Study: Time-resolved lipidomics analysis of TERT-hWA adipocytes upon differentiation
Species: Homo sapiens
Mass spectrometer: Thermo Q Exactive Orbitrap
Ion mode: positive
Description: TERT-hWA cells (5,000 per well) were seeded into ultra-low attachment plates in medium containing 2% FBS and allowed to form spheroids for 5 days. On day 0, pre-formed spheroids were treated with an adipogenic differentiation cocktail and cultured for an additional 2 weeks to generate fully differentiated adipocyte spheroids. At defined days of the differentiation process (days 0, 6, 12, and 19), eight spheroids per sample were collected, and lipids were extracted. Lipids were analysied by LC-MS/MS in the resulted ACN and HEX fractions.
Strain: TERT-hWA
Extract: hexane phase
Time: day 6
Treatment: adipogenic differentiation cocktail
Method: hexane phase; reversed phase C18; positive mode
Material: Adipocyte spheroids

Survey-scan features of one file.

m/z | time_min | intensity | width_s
300.0251 | 33.48 | 1.3e4 | 71
384.8329 | 33.48 | 1.1e4 | 87
404.8080 | 33.48 | 8.1e3 | 22
341.9786 | 33.53 | 8.3e3 | 44
298.2235 | 33.53 | 7.1e3 | 22
468.3915 | 33.53 | 6.9e3 | 27
343.2959 | 33.57 | 9.9e3 | 87
554.7965 | 33.57 | 9.2e3 | 35
376.2342 | 33.57 | 8.9e3 | 55
640.7142 | 33.57 | 7.9e3 | 27
403.8328 | 33.62 | 1.3e4 | 90
354.9374 | 33.62 | 1.1e4 | 79
525.8653 | 33.62 | 9.9e3 | 82
373.9693 | 33.62 | 7.9e3 | 33
370.9160 | 33.66 | 1.2e4 | 63
376.9862 | 33.66 | 8.7e3 | 30
447.2844 | 33.66 | 7.8e3 | 19
464.8759 | 33.71 | 9.3e3 | 30
365.8860 | 33.71 | 8.2e3 | 33
572.7274 | 33.71 | 7.5e3 | 38
258.9303 | 33.75 | 1.4e4 | 90
463.8911 | 33.75 | 1.1e4 | 55
622.7841 | 33.80 | 1.2e4 | 63
341.8622 | 33.80 | 1.1e4 | 76
364.8622 | 33.80 | 7.7e3 | 11
384.2969 | 33.80 | 7.4e3 | 52
436.9297 | 33.80 | 7.0e3 | 35
368.8662 | 33.84 | 1.0e4 | 57
298.0641 | 33.84 | 9.5e3 | 68
276.2331 | 33.84 | 9.4e3 | 44
414.7765 | 33.84 | 9.2e3 | 76
311.9740 | 33.84 | 8.8e3 | 46
480.8510 | 33.84 | 8.8e3 | 71
353.0003 | 33.84 | 7.7e3 | 22
399.8972 | 33.84 | 7.4e3 | 30
436.8789 | 33.89 | 1.5e4 | 41
410.9514 | 33.94 | 9.8e3 | 65
484.8954 | 33.94 | 9.7e3 | 65
371.8659 | 33.94 | 9.4e3 | 27
384.9171 | 33.94 | 9.3e3 | 19
296.1866 | 33.98 | 9.2e3 | 55
428.7787 | 33.98 | 8.9e3 | 44
374.2547 | 33.98 | 8.2e3 | 14
348.9332 | 34.03 | 1.3e4 | 82
570.7698 | 34.03 | 1.0e4 | 74
322.2381 | 34.03 | 8.9e3 | 25
254.1761 | 34.03 | 8.8e3 | 77
266.2333 | 34.03 | 8.3e3 | 14
329.3254 | 34.03 | 7.1e3 | 25
548.8396 | 34.07 | 1.4e4 | 90
257.9332 | 34.07 | 1.1e4 | 82
347.8997 | 34.07 | 9.4e3 | 19
366.8080 | 34.07 | 9.2e3 | 30
370.8191 | 34.07 | 9.2e3 | 66
638.7579 | 34.07 | 8.8e3 | 22
336.8123 | 34.07 | 8.7e3 | 24
342.8294 | 34.07 | 8.0e3 | 25
305.9939 | 34.12 | 1.1e4 | 90
491.8125 | 34.21 | 1.3e4 | 85
389.1679 | 34.21 | 9.0e3 | 55
328.2134 | 34.21 | 8.8e3 | 88
274.1419 | 34.26 | 1.0e4 | 30
274.2384 | 34.26 | 8.6e3 | 52
414.8079 | 34.30 | 1.1e4 | 38
447.2842 | 34.30 | 9.2e3 | 27
543.8437 | 34.30 | 8.8e3 | 16
582.7434 | 34.35 | 1.0e4 | 90
394.8316 | 34.39 | 1.1e4 | 57
318.2432 | 34.39 | 1.0e4 | 55
313.8708 | 34.44 | 1.0e4 | 57
298.2022 | 34.44 | 9.1e3 | 90
634.7587 | 34.48 | 1.2e4 | 85
432.8799 | 34.48 | 9.2e3 | 82
512.7943 | 34.48 | 8.1e3 | 19
696.7881 | 34.48 | 7.9e3 | 44
298.2233 | 34.48 | 7.7e3 | 38
490.8110 | 34.53 | 9.1e3 | 30
287.2009 | 34.57 | 8.6e3 | 19
650.7304 | 34.57 | 8.5e3 | 22
296.8748 | 34.62 | 1.1e4 | 90
331.9747 | 34.62 | 9.7e3 | 68
283.8674 | 34.71 | 1.0e4 | 104
366.2498 | 34.71 | 9.7e3 | 95
